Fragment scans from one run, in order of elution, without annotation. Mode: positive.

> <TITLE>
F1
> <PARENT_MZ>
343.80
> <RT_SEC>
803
75.0257,999|76.0260,46
117.0722,197|230.2081,45
230.2124,34|242.2281,108
286.2163,637|287.2219,189
288.2172,40|288.2244,34
328.2597,31

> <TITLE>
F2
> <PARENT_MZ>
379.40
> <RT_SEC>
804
73.0451,201|75.0257,743
117.0692,165|118.0311,300
200.1978,78|207.0268,121
223.0607,97|256.2063,638
257.2074,182|267.0014,238
274.2175,271|281.0472,104
286.2163,535|287.2195,196
300.1926,109|328.2623,226
355.0622,179|368.2539,999
368.2783,131|369.2561,242

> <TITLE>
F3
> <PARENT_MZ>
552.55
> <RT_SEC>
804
75.0257,180|117.0707,298
133.0853,52|135.0779,83
262.0370,60|286.2188,999
286.2402,72|287.2171,168
328.2648,358|329.2648,72
346.2771,366|347.2779,139
357.1490,52|358.1547,198
359.1430,60|368.2566,121
368.2729,74|399.1461,76
436.1705,101|438.1671,110
440.1565,79

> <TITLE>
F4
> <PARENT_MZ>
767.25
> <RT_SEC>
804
75.0245,22|117.0722,102
286.2188,84|328.2623,999
329.2674,206|330.2612,30
330.2664,35|338.0480,31
338.0532,26|340.0427,23
346.2692,124|346.2745,156
347.2752,28|347.2805,25
368.2566,69|368.2701,35

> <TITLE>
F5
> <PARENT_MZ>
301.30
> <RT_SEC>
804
71.0849,24|74.0418,30
75.0257,999|76.0236,55
76.0260,38|76.0273,38
77.0205,25|77.0230,35
88.0582,37|117.0693,35
117.0723,46|117.0754,31
118.0327,27|242.2284,199
242.2328,175|243.2239,31
243.2327,44|243.2415,23
256.1998,22|256.2043,22
256.2088,26|258.1746,20
258.1814,37|258.1882,49
258.1972,33|286.2167,991
287.2198,455|287.2365,105
288.2008,29|288.2104,59
288.2151,60|288.2199,79
288.2319,35

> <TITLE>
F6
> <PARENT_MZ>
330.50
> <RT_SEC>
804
75.0245,999|76.0260,237
77.0230,83|117.0708,237
118.0726,43|242.2284,133
286.2167,305|287.2198,127
288.2127,23|288.2175,31
288.2223,30|328.2627,85

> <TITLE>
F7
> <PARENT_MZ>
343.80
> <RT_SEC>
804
75.0245,999|76.0260,40
117.0723,173|230.2105,37
242.2306,104|286.2191,560
287.2198,157|288.2104,32
288.2175,36|288.2223,35
288.2295,20|328.2627,27
328.2678,28

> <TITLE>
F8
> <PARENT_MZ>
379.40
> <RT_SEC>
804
73.0463,250|75.0257,974
76.0273,118|117.0723,282
118.0312,392|200.2000,116
207.0290,132|223.0673,107
230.2105,99|256.2088,999
257.2145,224|266.9948,257
274.2155,336|281.0500,99
286.2167,960|287.2246,378
288.2199,116|300.1905,177
318.2054,107|328.2678,273
355.0706,109|368.2571,900
369.2538,272|369.2647,353

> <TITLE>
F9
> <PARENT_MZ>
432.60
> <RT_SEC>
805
75.0257,295|85.1000,137
89.0604,171|117.0723,154
133.0089,188|133.0822,171
149.0257,159|149.0429,999
149.0532,346|150.0416,154
153.0020,154|207.0310,328
223.0630,395|281.0428,222
281.0547,222|286.2191,188
328.2652,205|358.1364,275
360.2430,531|361.2342,171
364.1892,188|364.2000,257

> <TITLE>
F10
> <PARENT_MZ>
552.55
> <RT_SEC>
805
75.0257,229|117.0723,363
133.0854,51|135.0797,89
230.2126,55|286.2167,999
286.2430,60|287.2222,177
288.2223,56|328.2627,336
329.2678,85|346.2775,388
347.2704,91|347.2809,86
357.1388,59|358.1418,154
368.2571,131|369.2620,66
399.1466,82|436.1740,132
438.1677,138|440.1600,59
440.1748,67

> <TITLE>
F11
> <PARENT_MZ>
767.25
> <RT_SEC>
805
117.0723,126|285.0486,21
286.2191,87|328.2652,999
329.2652,175|330.2668,46
336.0467,32|338.0484,46
340.0379,38|346.2749,129
347.2783,38|352.2826,38
368.2544,112|369.2484,26
391.0551,21|444.0571,22
446.0479,22|446.0598,23

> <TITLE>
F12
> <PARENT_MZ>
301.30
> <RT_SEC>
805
71.0835,30|74.0404,35
75.0255,962|76.0258,65
77.0216,33|88.0553,44
117.0690,65|118.0310,22
149.0220,24|242.2260,150
243.2281,41|256.2086,27
258.1857,89|286.2189,999
287.2196,265|288.2269,70

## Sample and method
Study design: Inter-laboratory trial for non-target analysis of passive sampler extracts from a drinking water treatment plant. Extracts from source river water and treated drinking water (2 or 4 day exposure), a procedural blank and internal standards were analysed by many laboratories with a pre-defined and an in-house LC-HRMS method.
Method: in-house method, reversed-phase LC-HRMS
Run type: blank
MassIVE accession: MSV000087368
